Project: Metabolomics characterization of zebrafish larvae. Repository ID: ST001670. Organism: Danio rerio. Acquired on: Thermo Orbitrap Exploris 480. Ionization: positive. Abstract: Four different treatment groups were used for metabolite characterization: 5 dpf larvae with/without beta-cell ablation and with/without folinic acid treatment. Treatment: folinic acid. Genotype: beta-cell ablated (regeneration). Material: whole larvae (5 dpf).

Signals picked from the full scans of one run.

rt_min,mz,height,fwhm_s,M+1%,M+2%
6.85,241.082,1.5e5,5,-,-
6.85,292.053,1.2e5,5,-,-
6.85,169.036,6.9e4,4,-,-
6.86,82.052,2.0e5,4,-,-
6.87,133.061,4.7e5,5,-,-
6.87,347.117,1.9e5,6,21,-
6.87,219.134,1.9e5,7,-,-
6.87,124.024,1.4e5,31,-,-
6.87,413.141,1.0e5,6,-,-
6.87,147.115,7.7e4,4,-,-
6.87,218.102,7.3e4,5,-,-
6.87,172.097,7.1e4,5,-,-
6.89,140.002,5.9e5,50,-,-
6.89,149.080,5.4e5,5,-,-
6.89,311.098,5.1e5,3,-,-
6.89,189.123,4.2e5,7,11,-
6.89,203.139,3.7e5,7,10,-
6.89,389.203,2.7e5,5,17,-
6.89,280.090,2.0e5,5,-,-
6.89,288.112,2.0e5,5,-,-
6.89,186.112,1.3e5,5,-,-
6.89,199.144,1.1e5,7,-,-
6.89,374.228,1.0e5,12,23,-
6.89,162.059,9.0e4,4,-,-
6.89,158.118,8.3e4,13,-,-
6.89,228.129,7.4e4,5,-,-
6.90,306.081,6.0e5,4,12,-
6.90,322.055,2.0e5,3,-,-
6.90,327.072,1.6e5,4,-,-
6.90,317.230,1.4e5,18,-,-
6.90,175.071,1.0e5,3,-,-
6.90,130.086,9.9e4,9,-,-
6.91,188.054,5.9e5,6,-,-
6.91,132.096,2.7e5,3,-,-
6.91,475.276,2.2e5,5,-,-
6.91,357.114,1.2e5,5,-,-
6.91,304.116,1.0e5,4,-,-
6.91,307.177,1.0e5,4,-,-
6.91,371.084,8.4e4,16,-,-
6.92,335.132,6.8e5,7,-,-
6.92,204.028,1.4e5,5,-,-
6.92,334.128,1.3e5,6,-,-
6.92,83.086,9.1e4,4,-,-
6.92,202.072,8.5e4,21,-,-
6.92,199.060,7.4e4,4,-,-
6.92,120.066,7.2e4,5,-,-
6.93,177.078,6.2e5,7,-,-
6.93,351.152,1.4e5,5,-,-
6.93,363.153,1.2e5,5,-,-
6.93,385.183,1.2e5,5,-,-
6.93,520.225,9.5e4,3,-,-
6.93,92.110,9.1e4,7,-,-
6.94,164.057,5.1e5,6,-,-
6.94,132.106,4.7e5,5,-,-
6.94,316.162,1.4e5,3,-,-
6.94,224.092,1.3e5,7,-,-
6.94,176.075,1.0e5,5,-,-
6.94,175.062,9.6e4,3,-,-
6.94,360.213,7.5e4,7,-,-
6.95,431.250,5.7e5,5,21,-
6.95,256.141,3.0e5,4,-,-
6.95,158.012,1.9e5,50,-,-
6.95,439.118,1.6e5,5,-,-
6.95,498.242,1.4e5,5,-,-
6.95,385.134,1.4e5,5,-,-
6.95,433.114,1.3e5,3,-,-
6.95,455.096,1.2e5,3,-,-
6.95,167.069,1.0e5,5,-,-
6.95,74.060,7.8e4,9,-,-
6.95,258.025,7.5e4,6,-,-
6.95,503.192,7.4e4,6,-,-
6.96,280.078,3.9e5,5,23,-
6.96,417.135,2.7e5,4,43,-
6.96,417.151,2.7e5,4,-,-
6.96,241.106,2.2e5,6,-,-
6.96,292.044,1.8e5,7,-,-
6.96,574.287,1.7e5,7,43,-
6.96,158.129,1.7e5,12,-,-
6.96,242.051,1.6e5,6,-,-
6.96,244.093,1.5e5,6,-,-
6.96,204.086,1.2e5,5,-,-
6.96,95.061,1.2e5,3,-,-
6.96,395.168,1.1e5,3,-,-
6.98,278.065,5.9e5,4,-,-
6.98,82.053,3.6e5,5,-,-
6.98,196.083,3.2e5,5,-,-
6.98,437.189,2.9e5,4,-,-
6.98,216.080,2.3e5,4,-,-
6.98,148.043,1.7e5,5,-,-
6.98,296.056,1.5e5,5,-,-
6.98,378.136,8.9e4,9,-,-
6.98,335.218,8.4e4,3,-,-
6.99,276.071,6.2e5,7,-,-
6.99,118.080,4.5e5,9,-,-
6.99,210.062,3.1e5,7,-,-
6.99,501.193,2.6e5,3,-,-
6.99,222.098,1.8e5,4,-,-
6.99,242.186,1.2e5,6,-,-
6.99,102.037,9.5e4,4,-,-
7.00,247.058,5.6e5,4,-,-
7.00,208.047,4.7e5,4,-,-
7.00,194.067,2.1e5,7,-,-
7.00,260.076,1.7e5,5,-,-
7.00,253.078,1.3e5,3,-,-
7.00,403.139,7.2e4,4,-,-
7.01,156.072,6.2e5,7,-,-
7.01,116.107,4.2e5,5,-,-
7.01,142.035,2.9e5,48,-,-
7.01,166.052,2.0e5,49,-,-
7.01,379.170,1.3e5,3,-,-
7.01,151.058,1.3e5,4,-,-
7.01,232.049,1.2e5,6,-,-
7.01,102.055,1.1e5,7,-,-
7.01,184.045,8.6e4,24,-,-
7.02,233.186,3.4e5,5,-,-
7.02,200.077,1.5e5,5,-,-
7.02,450.133,1.1e5,6,-,-
7.02,249.181,8.0e4,3,-,-
7.03,119.084,5.2e5,7,-,-
7.03,424.120,1.0e5,5,-,-
7.03,407.118,9.1e4,5,-,-
7.03,329.182,7.3e4,7,-,-
7.03,303.039,7.2e4,7,-,-
7.04,236.163,3.1e5,5,-,-
7.04,82.052,2.0e5,3,-,-
7.04,216.054,1.4e5,5,-,-
7.04,199.001,1.3e5,39,-,-
7.04,169.093,1.0e5,7,-,-
7.04,168.090,7.0e4,7,-,-
7.05,273.121,3.3e5,5,-,-
7.05,287.061,1.5e5,6,-,-
7.05,182.032,9.1e4,18,-,-
7.05,151.058,7.4e4,5,-,-
7.05,98.975,6.7e4,19,-,-
7.05,177.055,6.6e4,4,-,-
7.07,261.181,5.1e5,5,18,-
7.07,295.129,4.5e5,4,-,-
7.07,149.060,2.8e5,5,-,-
7.07,177.143,2.4e5,9,-,-
7.07,153.055,2.0e5,5,-,-
7.07,162.076,1.9e5,8,-,-
7.07,183.077,1.6e5,7,-,-
7.07,205.071,1.3e5,14,-,-
7.07,414.140,1.2e5,5,-,-
7.07,300.108,1.0e5,8,-,-
7.07,102.128,1.0e5,5,-,-
7.07,472.338,6.7e4,5,-,-
7.08,344.182,1.7e5,7,-,-
7.08,382.113,6.8e4,4,-,-
7.09,296.084,2.7e5,3,-,-
7.09,118.095,1.9e5,8,-,-
7.09,94.045,1.3e5,19,-,-
7.10,236.043,5.7e5,5,-,-
7.10,183.062,2.7e5,35,-,-
7.10,223.108,2.6e5,5,-,-
7.10,286.107,2.1e5,5,-,-
7.10,566.199,1.5e5,3,-,-
7.10,401.102,1.5e5,5,-,-
7.10,512.308,1.4e5,9,-,-
7.10,91.054,9.9e4,4,-,-
7.10,257.056,8.9e4,18,-,-
7.10,244.177,8.8e4,5,-,-
7.10,247.176,6.6e4,7,-,-
7.11,110.071,6.1e5,5,-,-
7.11,361.140,4.5e5,5,-,-
7.11,839.187,3.9e5,4,-,-
7.11,264.072,2.4e5,6,-,-
7.11,280.049,2.2e5,6,-,-
7.11,305.099,1.9e5,4,-,-
7.11,352.103,1.7e5,7,-,-
7.11,124.024,1.7e5,14,-,-
7.11,335.092,1.2e5,9,-,-
7.11,157.080,1.1e5,5,-,-
7.11,516.165,8.5e4,3,-,-
7.11,201.095,8.4e4,4,-,-
7.11,95.049,8.1e4,6,-,-
7.11,89.107,7.8e4,9,-,-
7.12,840.189,7.0e5,5,-,-
7.12,198.097,6.4e5,5,-,-
7.12,152.082,6.0e5,5,-,-
7.12,183.079,5.6e5,5,-,-
7.12,262.165,5.4e5,5,15,-
7.12,192.109,4.7e5,6,-,-
7.12,150.112,2.7e5,5,-,-
7.12,260.161,2.3e5,14,-,-
7.12,198.106,1.9e5,5,-,-
7.12,345.043,1.5e5,3,-,-
7.12,193.073,1.5e5,7,-,-
7.12,200.197,1.4e5,5,-,-
7.12,206.081,1.3e5,6,-,-
7.12,95.060,8.4e4,9,-,-
7.12,175.119,7.5e4,9,-,-
7.12,780.554,7.1e4,8,-,-
7.13,557.125,5.8e5,4,20,14
7.13,148.004,3.1e5,6,-,-
7.13,107.049,2.0e5,5,-,-
7.13,398.034,1.8e5,5,-,-
7.13,329.065,1.6e5,4,-,-
7.13,838.183,1.6e5,4,-,-
7.13,172.153,1.2e5,261,-,-
7.13,217.118,1.2e5,4,-,-
7.13,398.020,1.2e5,4,-,-
7.13,84.081,1.2e5,71,-,-
7.13,95.115,1.0e5,8,-,-
7.13,413.998,9.4e4,3,-,-
7.13,188.176,8.3e4,9,-,-
7.13,163.978,7.9e4,5,-,-
7.13,166.108,7.4e4,3,-,-
7.13,134.060,7.1e4,10,-,-
7.13,565.204,7.0e4,5,-,-
7.14,174.113,2.9e5,5,-,-
7.14,281.113,2.8e5,7,-,-
7.14,682.141,2.7e5,4,-,-
7.14,773.077,1.9e5,4,-,-
7.14,523.049,1.7e5,5,-,-
7.14,334.140,1.7e5,6,-,-
7.14,387.036,1.7e5,3,-,-
7.14,807.155,1.5e5,3,-,-
7.14,127.020,1.2e5,5,-,-
7.14,363.155,1.1e5,4,-,-
7.14,243.134,9.9e4,5,-,-
7.14,79.029,9.0e4,4,-,-
7.14,833.590,6.7e4,11,-,-
7.16,795.170,4.6e5,5,-,-
7.16,794.165,1.3e5,5,-,-
7.16,277.103,9.9e4,5,-,-
7.16,376.051,9.5e4,3,-,-
7.16,408.177,8.7e4,3,-,-
7.16,152.057,8.2e4,11,-,-
7.17,143.048,6.4e5,5,-,-
7.17,239.106,3.7e5,7,-,-
7.17,158.154,3.3e5,5,-,-
7.17,358.136,3.0e5,4,-,-
7.17,253.032,1.9e5,3,-,-
7.17,564.230,1.4e5,4,-,-
7.17,501.066,8.9e4,3,-,-
7.17,127.098,8.9e4,5,-,-
7.17,230.044,8.1e4,5,-,-
7.17,204.995,7.9e4,3,-,-
7.17,85.028,7.3e4,3,-,-
7.17,247.167,6.7e4,12,-,-
7.17,316.187,6.7e4,22,-,-
7.18,249.115,4.7e5,4,-,-
7.18,273.144,2.1e5,5,-,-
7.18,555.824,2.1e5,4,68,-
7.18,205.120,2.0e5,5,-,-
7.18,552.106,2.0e5,3,-,-
7.18,176.055,1.9e5,5,-,-
7.18,822.229,1.5e5,4,-,-
7.18,233.077,9.2e4,3,-,-
7.18,562.251,9.1e4,4,-,-
7.18,200.023,8.2e4,31,-,-
7.18,821.227,7.9e4,3,-,-
7.18,185.059,6.9e4,4,-,-
7.19,319.100,4.3e5,5,-,-
7.19,288.075,4.2e5,7,14,-
7.19,378.134,3.8e5,4,18,-
7.19,122.093,2.6e5,6,-,-
7.19,118.082,2.5e5,4,-,-
7.19,76.088,2.1e5,5,-,-
7.19,263.087,1.8e5,4,-,-
7.19,156.032,1.6e5,5,-,-
7.19,302.211,1.4e5,9,-,-
7.19,391.158,1.4e5,4,-,-
7.19,126.104,8.6e4,4,-,-
7.19,122.081,8.5e4,6,-,-
7.19,452.286,8.5e4,3,-,-
7.19,305.108,7.3e4,3,-,-
7.19,82.537,7.2e4,11,-,-
7.20,233.150,5.7e5,5,13,-
7.20,374.131,3.8e5,4,-,-
7.20,475.240,3.6e5,4,23,-
7.20,301.089,3.2e5,3,-,-
7.20,215.018,2.9e5,5,-,-
7.20,302.121,2.4e5,3,-,-
7.20,175.108,2.4e5,5,-,-
7.20,206.066,2.4e5,4,-,-
7.20,384.115,2.0e5,3,-,-
7.20,360.126,2.0e5,3,-,-
7.20,377.242,1.9e5,5,-,-
7.20,332.182,1.4e5,8,-,-
7.20,346.198,1.4e5,4,-,-
7.20,304.010,1.2e5,8,-,-
7.20,117.030,1.2e5,5,-,-
7.20,478.157,1.2e5,5,-,-
7.20,387.115,1.1e5,3,-,-
7.20,359.124,1.1e5,11,-,-
7.20,318.096,9.7e4,4,-,-
7.20,252.073,9.2e4,3,-,-
7.20,304.114,8.5e4,3,-,-
7.20,74.024,6.7e4,5,-,-
7.21,364.129,6.6e5,4,-,-
7.21,134.056,6.1e5,5,-,-
7.21,311.124,5.3e5,3,15,-
7.21,229.105,4.3e5,7,-,-
7.21,378.205,4.0e5,4,-,-
7.21,458.225,3.5e5,4,22,-
7.21,318.166,2.3e5,5,-,-
7.21,555.278,2.2e5,4,-,-
7.21,363.126,2.0e5,4,-,-
7.21,802.382,1.7e5,3,44,-
7.21,197.078,1.5e5,5,-,-
7.21,372.152,1.5e5,4,-,-
7.21,530.246,1.4e5,3,-,-
7.21,279.157,1.4e5,9,-,-
7.21,346.090,1.4e5,5,-,-
7.21,279.101,1.4e5,4,-,-
7.21,367.128,1.3e5,4,-,-
7.21,377.202,1.3e5,3,-,-
7.21,501.229,1.3e5,3,-,-
7.21,343.160,1.1e5,4,-,-
7.21,184.125,9.9e4,3,-,-
7.21,457.112,9.7e4,3,-,-
7.21,188.092,6.9e4,3,-,-
7.21,318.123,6.9e4,3,-,-
7.21,425.214,6.6e4,4,-,-
7.22,288.142,6.5e5,4,-,-
7.22,141.066,3.6e5,10,-,-
7.22,213.123,2.8e5,5,-,-
7.22,390.187,2.7e5,5,-,-
7.22,703.168,2.7e5,3,-,-
7.22,788.367,2.5e5,3,35,-
7.22,461.224,2.4e5,3,-,-
7.22,305.098,2.4e5,3,-,-
7.22,546.277,1.7e5,3,-,-
7.22,473.224,1.6e5,4,-,-
7.22,677.339,1.3e5,4,-,-
7.22,287.138,1.1e5,4,-,-
7.22,273.123,1.1e5,3,-,-
7.22,401.061,1.0e5,3,-,-
7.22,333.116,1.0e5,4,-,-
7.22,178.059,9.9e4,6,-,-
7.22,292.103,9.8e4,5,-,-
7.22,523.164,8.8e4,5,-,-
7.22,590.184,8.7e4,3,-,-
7.22,273.172,7.9e4,3,-,-
7.22,565.138,7.6e4,3,-,-
7.22,557.151,6.8e4,5,-,-
7.23,678.342,4.0e5,3,-,-
7.23,551.245,3.8e5,4,-,-
7.23,274.176,3.8e5,5,-,-
7.23,304.137,3.8e5,4,-,-
7.23,310.114,3.8e5,4,-,-
7.23,358.197,2.6e5,5,27,-
7.23,75.076,2.5e5,6,-,-
7.23,556.260,2.4e5,5,26,-
7.23,274.092,1.9e5,4,-,-
7.23,587.267,1.9e5,4,-,-
7.23,292.125,1.5e5,3,-,-
7.23,170.092,1.2e5,5,-,-
7.23,548.816,1.1e5,3,-,-
7.23,303.133,9.8e4,3,-,-
7.23,842.426,8.6e4,4,70,-
7.23,377.142,8.4e4,5,-,-
7.23,360.176,7.6e4,4,-,-
7.23,429.234,7.4e4,5,-,-
7.23,334.161,6.9e4,7,-,-
7.25,121.081,5.2e5,6,-,-
7.25,625.116,3.4e5,4,-,-
7.25,190.107,2.4e5,4,-,-
7.25,138.055,2.4e5,5,-,-
7.25,130.086,2.1e5,5,-,-
7.25,627.135,1.9e5,4,-,-
7.25,550.241,1.4e5,4,-,-
7.25,117.068,1.3e5,4,-,-
7.25,343.198,1.1e5,6,-,-
7.25,146.075,1.1e5,4,-,-
7.25,725.169,1.1e5,3,-,-
7.25,365.094,1.0e5,4,-,-
7.25,375.115,9.2e4,3,-,-
7.25,418.129,6.8e4,3,-,-
7.26,186.076,5.7e5,4,-,-
7.26,173.021,5.3e5,5,-,-
7.26,176.031,3.4e5,3,-,-
7.26,336.135,3.2e5,4,-,-
7.26,213.111,3.0e5,5,-,-
7.26,116.065,2.8e5,5,-,-
7.26,394.140,2.5e5,4,-,-
7.26,362.193,2.5e5,5,-,-
7.26,184.027,2.2e5,3,-,-
7.26,393.137,2.2e5,4,-,-
7.26,361.082,2.0e5,4,-,-
7.26,383.122,1.9e5,4,-,-
7.26,398.142,1.8e5,4,-,-
7.26,245.113,1.7e5,5,-,-
7.26,195.100,1.6e5,5,-,-
7.26,272.161,1.4e5,8,-,-
7.26,134.118,1.4e5,5,-,-
7.26,213.160,1.3e5,5,-,-
7.26,630.071,1.3e5,3,-,-
7.26,723.153,1.0e5,3,-,-
7.26,391.182,1.0e5,3,-,-
7.26,346.111,1.0e5,5,-,-
7.26,120.078,9.4e4,3,-,-
7.26,302.171,9.3e4,5,-,-
7.26,117.077,9.3e4,6,-,-
7.26,168.065,9.3e4,3,-,-
7.26,297.032,8.6e4,3,-,-
7.27,174.015,4.2e5,4,-,-
7.27,98.984,3.8e5,4,-,-
